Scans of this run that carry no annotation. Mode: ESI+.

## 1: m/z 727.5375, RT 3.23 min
<peaks>
667.5204 / 100
707.5465 / 83
545.3848 / 44
607.5013 / 31
443.2679 / 22
341.2365 / 18
727.5407 / 13
707.4737 / 8
327.2226 / 7
471.2564 / 7
383.2485 / 7
359.2508 / 5
607.3395 / 5
607.4078 / 4
</peaks>

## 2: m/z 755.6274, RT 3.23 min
<peaks>
667.5206 / 100
707.5409 / 55
607.4992 / 26
545.3828 / 25
443.2726 / 19
341.2359 / 17
327.2226 / 13
727.5363 / 12
755.6277 / 10
383.2494 / 9
359.2491 / 6
345.2328 / 6
607.3568 / 4
471.2525 / 3
</peaks>

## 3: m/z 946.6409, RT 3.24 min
<peaks>
602.3571 / 100
667.5173 / 46
707.5397 / 24
607.4985 / 11
545.3816 / 9
755.6296 / 9
443.2686 / 8
946.6386 / 7
341.2397 / 5
327.2213 / 4
367.2801 / 4
727.5337 / 3
</peaks>

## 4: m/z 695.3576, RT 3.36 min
<peaks>
659.3114 / 100
637.3232 / 96
59.0627 / 16
581.2737 / 9
654.3390 / 9
580.5385 / 5
525.2033 / 3
</peaks>

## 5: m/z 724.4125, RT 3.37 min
<peaks>
695.3786 / 100
637.3224 / 29
659.3094 / 27
88.1127 / 10
</peaks>

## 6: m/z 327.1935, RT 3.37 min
<peaks>
137.0252 / 100
152.0623 / 41
59.0625 / 33
174.9858 / 31
215.0695 / 26
310.1947 / 26
251.0430 / 23
327.1981 / 19
250.9950 / 17
228.0951 / 17
215.0290 / 16
53.0434 / 16
59.0531 / 15
98.9846 / 15
</peaks>

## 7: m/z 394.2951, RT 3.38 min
<peaks>
371.3147 / 100
394.2974 / 39
259.1913 / 27
241.1793 / 14
147.0654 / 13
195.1221 / 10
150.0267 / 9
377.3305 / 8
151.0290 / 7
149.0231 / 7
371.2317 / 6
388.3491 / 6
327.1972 / 5
388.2404 / 5
</peaks>

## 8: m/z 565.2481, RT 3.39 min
<peaks>
385.3296 / 100
565.2454 / 38
403.3415 / 28
371.3156 / 22
394.2984 / 13
509.1849 / 11
223.0526 / 7
279.1125 / 4
259.1902 / 3
403.1967 / 3
388.3416 / 3
</peaks>

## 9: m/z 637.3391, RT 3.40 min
<peaks>
565.2473 / 100
385.3311 / 96
581.2668 / 54
403.3408 / 27
509.1814 / 27
353.1872 / 22
371.3164 / 17
525.2070 / 16
394.2988 / 15
453.1218 / 13
223.0504 / 11
393.0874 / 10
165.0321 / 8
337.0281 / 8
</peaks>

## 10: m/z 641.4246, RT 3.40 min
<peaks>
637.3223 / 100
219.1734 / 53
641.4290 / 24
581.2692 / 11
565.2468 / 7
385.3333 / 6
353.1879 / 5
</peaks>

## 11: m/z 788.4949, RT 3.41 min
<peaks>
637.3239 / 100
219.1734 / 82
641.4277 / 54
788.4966 / 52
59.0626 / 6
581.2573 / 6
565.2508 / 6
581.2869 / 4
353.1902 / 3
</peaks>

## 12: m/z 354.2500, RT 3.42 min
<peaks>
151.0284 / 100
150.0258 / 88
149.0225 / 62
337.2205 / 26
207.0900 / 15
59.0501 / 14
354.2464 / 13
281.1665 / 12
87.0435 / 8
206.0865 / 7
117.0908 / 5
123.0328 / 4
121.0288 / 4
175.1314 / 4
</peaks>

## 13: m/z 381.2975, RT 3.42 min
<peaks>
151.0286 / 100
381.2995 / 69
149.0229 / 58
150.0270 / 53
337.2252 / 34
354.2497 / 29
281.1667 / 28
102.1270 / 27
354.3329 / 24
207.0957 / 18
175.1307 / 10
221.1200 / 9
103.0895 / 9
354.2010 / 9
</peaks>

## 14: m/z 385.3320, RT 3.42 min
<peaks>
385.3338 / 100
151.0279 / 66
381.2993 / 60
381.2879 / 46
150.0270 / 35
337.2229 / 29
149.0229 / 25
368.2886 / 19
59.0639 / 16
354.2722 / 16
206.0888 / 15
309.2230 / 15
281.1477 / 15
354.2357 / 14
</peaks>

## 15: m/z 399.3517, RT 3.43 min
<peaks>
385.3283 / 100
381.2979 / 74
59.0622 / 40
385.3553 / 40
368.2729 / 33
151.0294 / 32
150.0245 / 28
385.2136 / 21
281.1680 / 21
149.0243 / 18
354.2534 / 18
385.2549 / 18
299.1580 / 17
337.2150 / 17
</peaks>

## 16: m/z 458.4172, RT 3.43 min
<peaks>
425.3239 / 100
385.3283 / 62
403.3405 / 22
88.1137 / 4
</peaks>

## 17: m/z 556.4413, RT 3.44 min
<peaks>
425.3235 / 100
385.3320 / 46
403.3433 / 18
556.4362 / 7
399.2515 / 3
420.3641 / 3
</peaks>

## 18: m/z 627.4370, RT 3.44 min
<peaks>
425.3231 / 100
627.4354 / 84
385.3319 / 57
403.3420 / 16
556.4285 / 16
59.0620 / 15
556.4636 / 8
556.3830 / 7
556.3508 / 6
251.0863 / 4
269.1047 / 4
349.2996 / 4
</peaks>

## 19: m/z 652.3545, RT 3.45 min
<peaks>
627.4362 / 100
425.3257 / 54
652.3481 / 49
385.3338 / 27
556.4370 / 17
88.1136 / 11
403.3425 / 8
627.3104 / 5
556.3687 / 4
425.3663 / 3
627.3428 / 3
399.3156 / 3
</peaks>

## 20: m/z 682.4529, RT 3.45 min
<peaks>
627.4435 / 100
652.3572 / 82
425.3264 / 64
682.4588 / 27
385.3351 / 20
403.3469 / 16
652.4461 / 16
652.3121 / 14
652.2884 / 14
652.5010 / 14
665.3311 / 12
59.0632 / 11
556.4421 / 11
627.5457 / 10
</peaks>

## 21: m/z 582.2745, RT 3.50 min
<peaks>
565.2461 / 100
540.4271 / 73
549.3591 / 67
566.3874 / 47
523.3972 / 44
509.1833 / 33
271.1160 / 24
415.2828 / 15
475.3042 / 15
566.2481 / 13
492.4061 / 13
279.1130 / 12
223.0514 / 10
253.1041 / 10
</peaks>

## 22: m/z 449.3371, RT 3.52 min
<peaks>
413.2670 / 100
59.0627 / 54
449.3365 / 25
301.1412 / 14
384.3308 / 3
</peaks>

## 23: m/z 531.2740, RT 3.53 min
<peaks>
413.2637 / 100
478.3887 / 72
119.0850 / 67
531.2726 / 57
449.3416 / 35
133.0629 / 20
301.1461 / 10
397.2009 / 8
235.1460 / 5
464.3769 / 5
478.2476 / 4
</peaks>

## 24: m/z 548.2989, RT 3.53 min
<peaks>
531.2750 / 100
413.2687 / 79
478.3853 / 65
119.0857 / 46
449.3324 / 40
133.0643 / 18
397.2074 / 10
301.1432 / 7
531.3550 / 6
531.4453 / 5
411.1885 / 5
243.1035 / 4
531.3803 / 4
411.1698 / 4
</peaks>

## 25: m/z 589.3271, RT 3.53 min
<peaks>
301.1375 / 100
589.3248 / 59
531.2762 / 46
59.0625 / 32
413.2680 / 30
478.3912 / 24
449.3349 / 11
397.2045 / 7
579.3084 / 7
464.3708 / 5
411.1903 / 4
579.3868 / 4
579.4193 / 4
548.2905 / 3
</peaks>

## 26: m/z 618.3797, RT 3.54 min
<peaks>
589.3262 / 100
301.1406 / 86
531.2776 / 59
478.3885 / 37
413.2705 / 32
449.3359 / 10
579.2933 / 10
88.1116 / 8
579.3710 / 7
531.3134 / 6
579.5513 / 5
449.3615 / 5
589.4706 / 5
579.4225 / 4
</peaks>

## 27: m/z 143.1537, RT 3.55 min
<peaks>
143.1539 / 100
59.0625 / 18
101.1062 / 7
84.0824 / 6
60.0466 / 3
125.1021 / 2
102.0960 / 1
125.1119 / 1
101.0079 / 1
</peaks>

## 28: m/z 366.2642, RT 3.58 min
<peaks>
88.1131 / 100
358.3670 / 26
366.2630 / 14
341.0915 / 5
</peaks>

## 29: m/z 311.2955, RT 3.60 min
<peaks>
294.1986 / 100
161.0945 / 98
221.1169 / 66
277.1708 / 57
203.1076 / 50
294.1541 / 36
239.1389 / 28
293.2797 / 18
294.2867 / 15
163.0768 / 15
151.0733 / 13
294.2608 / 12
259.1279 / 11
261.2497 / 11
</peaks>

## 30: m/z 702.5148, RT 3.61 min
<peaks>
413.2654 / 100
301.1400 / 30
691.4182 / 26
702.5140 / 9
</peaks>

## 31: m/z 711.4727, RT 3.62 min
<peaks>
413.2669 / 100
301.1409 / 31
691.4182 / 28
702.5117 / 28
59.0631 / 17
219.1720 / 11
414.2661 / 8
177.0861 / 6
691.2217 / 5
424.3493 / 4
</peaks>

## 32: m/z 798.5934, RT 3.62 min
<peaks>
391.2845 / 100
711.3355 / 61
413.2645 / 33
149.0226 / 22
798.5847 / 14
691.4182 / 11
167.0335 / 9
702.5145 / 8
279.1602 / 8
301.1400 / 8
711.4382 / 7
219.1725 / 4
414.2682 / 4
</peaks>

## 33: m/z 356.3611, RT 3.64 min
<peaks>
298.3105 / 100
59.0630 / 17
312.3268 / 13
324.3271 / 10
356.3568 / 5
307.2166 / 5
324.2361 / 4
339.3293 / 3
</peaks>

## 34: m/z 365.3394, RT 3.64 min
<peaks>
298.3105 / 100
312.3250 / 25
324.3283 / 12
339.3334 / 7
324.2056 / 6
249.1919 / 5
356.3615 / 4
256.2635 / 4
109.1021 / 4
242.2453 / 3
324.2538 / 3
161.0933 / 3
320.2895 / 3
</peaks>

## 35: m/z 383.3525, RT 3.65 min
<peaks>
381.2989 / 100
298.3114 / 17
301.1375 / 8
365.3322 / 5
109.1016 / 4
301.1489 / 4
312.3278 / 4
</peaks>

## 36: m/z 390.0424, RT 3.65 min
<peaks>
381.2987 / 100
383.3289 / 82
301.1388 / 23
298.3122 / 20
365.3278 / 12
371.3103 / 5
324.1963 / 4
383.2552 / 4
324.3240 / 4
381.2262 / 4
312.3259 / 4
383.2736 / 4
381.4187 / 4
341.2349 / 3
</peaks>

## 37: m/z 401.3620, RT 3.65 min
<peaks>
381.2992 / 100
383.3298 / 92
301.1411 / 19
298.3088 / 18
365.3398 / 9
109.1009 / 9
365.1431 / 8
371.2068 / 8
365.3239 / 6
383.2326 / 6
312.3335 / 6
59.0624 / 6
383.1384 / 5
349.3011 / 4
</peaks>

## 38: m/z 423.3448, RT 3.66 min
<peaks>
383.3318 / 100
381.2994 / 83
423.3451 / 37
401.3499 / 34
301.1427 / 20
298.3150 / 11
371.2971 / 9
383.2090 / 9
365.3492 / 8
401.2137 / 8
355.1962 / 7
365.2517 / 6
365.3324 / 6
383.3858 / 5
</peaks>

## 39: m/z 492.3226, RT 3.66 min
<peaks>
102.1281 / 100
383.3325 / 92
381.2970 / 82
423.3477 / 62
401.3395 / 28
475.2992 / 24
365.3363 / 19
298.3091 / 17
301.1465 / 15
363.1754 / 9
251.0477 / 8
492.3165 / 8
419.2185 / 6
60.0821 / 6
</peaks>

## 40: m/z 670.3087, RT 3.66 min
<peaks>
653.2855 / 100
597.2235 / 25
670.3130 / 21
541.1595 / 8
381.2995 / 7
383.3357 / 6
423.3488 / 4
401.3445 / 3
</peaks>

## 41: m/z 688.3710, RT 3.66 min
<peaks>
653.2858 / 100
597.2185 / 31
670.3148 / 17
541.1580 / 11
381.3024 / 3
</peaks>

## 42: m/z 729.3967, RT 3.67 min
<peaks>
653.2861 / 100
597.2179 / 28
670.3099 / 14
541.1573 / 10
729.3928 / 4
</peaks>

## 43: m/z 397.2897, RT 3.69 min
<peaks>
301.1425 / 100
341.3036 / 78
359.3149 / 56
359.3720 / 31
376.3328 / 22
267.2724 / 15
267.2600 / 13
355.2628 / 8
342.0894 / 8
341.0969 / 8
355.2124 / 7
341.2138 / 6
119.0294 / 6
359.1978 / 6
</peaks>

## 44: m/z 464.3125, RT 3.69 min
<peaks>
341.3037 / 100
301.1440 / 73
74.0985 / 65
359.3144 / 61
447.2848 / 54
267.2690 / 23
397.3196 / 22
464.3133 / 22
359.3714 / 20
355.2957 / 17
376.3167 / 16
397.2778 / 13
359.2037 / 13
173.0417 / 11
</peaks>

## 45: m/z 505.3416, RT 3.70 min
<peaks>
341.3042 / 100
447.2910 / 88
359.3216 / 67
301.1412 / 60
464.3659 / 40
376.3307 / 37
59.0624 / 36
464.3228 / 31
397.3257 / 29
359.3683 / 27
464.3977 / 26
181.0273 / 17
355.2449 / 17
267.2665 / 16
</peaks>

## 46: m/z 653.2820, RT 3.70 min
<peaks>
653.2874 / 100
341.3078 / 35
636.3221 / 33
597.2220 / 30
505.3382 / 30
447.2891 / 29
301.1422 / 28
359.3150 / 23
636.3483 / 22
464.3742 / 15
505.3972 / 12
359.3721 / 11
541.1539 / 10
355.2781 / 9
</peaks>

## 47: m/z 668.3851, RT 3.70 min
<peaks>
651.3575 / 100
653.2805 / 75
636.3269 / 48
597.2228 / 22
541.1548 / 13
341.3042 / 11
505.3381 / 10
447.2838 / 10
653.4557 / 9
580.2604 / 9
653.3740 / 8
359.3183 / 8
595.3007 / 8
353.1833 / 8
</peaks>

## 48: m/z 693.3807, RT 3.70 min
<peaks>
651.3527 / 100
693.3783 / 64
653.2789 / 43
636.3314 / 22
595.2875 / 13
668.3702 / 12
597.2189 / 12
353.1850 / 10
59.0624 / 9
415.2685 / 8
414.2686 / 7
447.2868 / 6
505.3427 / 6
341.3052 / 6
</peaks>

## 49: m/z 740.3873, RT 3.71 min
<peaks>
693.3797 / 100
651.3577 / 94
653.2811 / 57
740.3879 / 45
668.3810 / 19
636.3257 / 18
414.2745 / 16
597.2209 / 12
595.2919 / 12
415.2716 / 11
88.1133 / 11
447.2862 / 9
413.2632 / 8
653.3619 / 8
</peaks>

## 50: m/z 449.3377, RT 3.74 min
<peaks>
59.0629 / 100
449.3378 / 67
360.2915 / 18
</peaks>

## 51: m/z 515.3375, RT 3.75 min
<peaks>
449.3382 / 100
493.1946 / 18
493.4014 / 15
515.3425 / 13
493.3631 / 10
360.2947 / 8
463.1789 / 6
493.3293 / 6
476.3098 / 5
59.0629 / 4
125.1065 / 4
493.4633 / 4
215.1242 / 3
</peaks>

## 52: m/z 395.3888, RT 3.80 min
<peaks>
348.3264 / 100
395.3838 / 74
331.3211 / 38
313.2749 / 21
363.3268 / 16
348.2681 / 14
378.3297 / 13
348.1995 / 12
195.1200 / 10
59.0623 / 8
196.1264 / 8
151.0292 / 7
348.1559 / 7
331.0084 / 7
</peaks>

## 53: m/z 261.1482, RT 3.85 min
<peaks>
98.9768 / 100
200.0608 / 93
99.9770 / 66
59.0692 / 50
141.0071 / 47
177.0414 / 35
159.0105 / 33
178.0127 / 17
176.0260 / 17
149.0215 / 16
55.0541 / 10
</peaks>

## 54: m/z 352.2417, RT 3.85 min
<peaks>
74.0975 / 100
261.1235 / 74
196.0199 / 13
335.2909 / 10
261.1847 / 9
87.0428 / 8
59.0615 / 7
177.0095 / 7
59.0515 / 7
101.0593 / 7
219.0345 / 7
143.0698 / 6
158.0109 / 6
226.1911 / 6
</peaks>

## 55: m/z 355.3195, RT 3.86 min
<peaks>
338.3410 / 100
352.2352 / 62
261.1153 / 31
352.3628 / 27
352.2773 / 21
352.2940 / 17
352.3315 / 14
338.2317 / 13
303.3079 / 11
352.0950 / 8
204.1381 / 8
323.2428 / 8
321.3124 / 7
149.0248 / 7
</peaks>

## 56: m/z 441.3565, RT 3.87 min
<peaks>
338.3400 / 100
352.2958 / 50
352.2310 / 40
355.3051 / 33
355.1110 / 30
355.2396 / 21
352.2557 / 20
59.0624 / 19
338.2272 / 18
321.3162 / 16
261.1330 / 15
355.2131 / 14
337.3448 / 14
352.3602 / 14
</peaks>

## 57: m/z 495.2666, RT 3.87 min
<peaks>
413.2672 / 100
441.3214 / 63
338.3435 / 20
495.2728 / 12
355.2924 / 8
352.2850 / 7
355.3394 / 6
352.2400 / 5
301.1382 / 4
355.0967 / 4
441.2382 / 4
383.3096 / 4
441.2035 / 4
352.3474 / 3
</peaks>

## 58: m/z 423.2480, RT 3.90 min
<peaks>
402.3244 / 100
407.2820 / 63
385.2954 / 29
423.2542 / 19
311.2977 / 17
239.2410 / 10
363.2816 / 9
407.3248 / 9
407.3842 / 6
221.2240 / 6
294.2084 / 5
311.2458 / 5
391.3430 / 4
390.2353 / 4
</peaks>

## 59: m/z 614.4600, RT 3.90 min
<peaks>
402.3210 / 100
407.2820 / 92
311.3002 / 59
385.2971 / 49
402.3519 / 42
423.3167 / 36
423.3356 / 32
498.3467 / 26
423.3817 / 25
402.3953 / 23
498.4467 / 23
177.0896 / 23
423.2622 / 21
341.3021 / 21
</peaks>

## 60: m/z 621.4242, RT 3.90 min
<peaks>
621.4260 / 100
614.4691 / 68
402.3192 / 66
407.2748 / 64
385.2969 / 55
59.0620 / 55
614.4413 / 49
498.3417 / 43
311.2943 / 30
423.2401 / 28
177.0899 / 27
614.4015 / 21
423.3193 / 18
597.4406 / 18
</peaks>

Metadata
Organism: Mus musculus
Sample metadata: sex: female; material: retinal tissue; method: QTOF positive mode; time: 1 year old
Study: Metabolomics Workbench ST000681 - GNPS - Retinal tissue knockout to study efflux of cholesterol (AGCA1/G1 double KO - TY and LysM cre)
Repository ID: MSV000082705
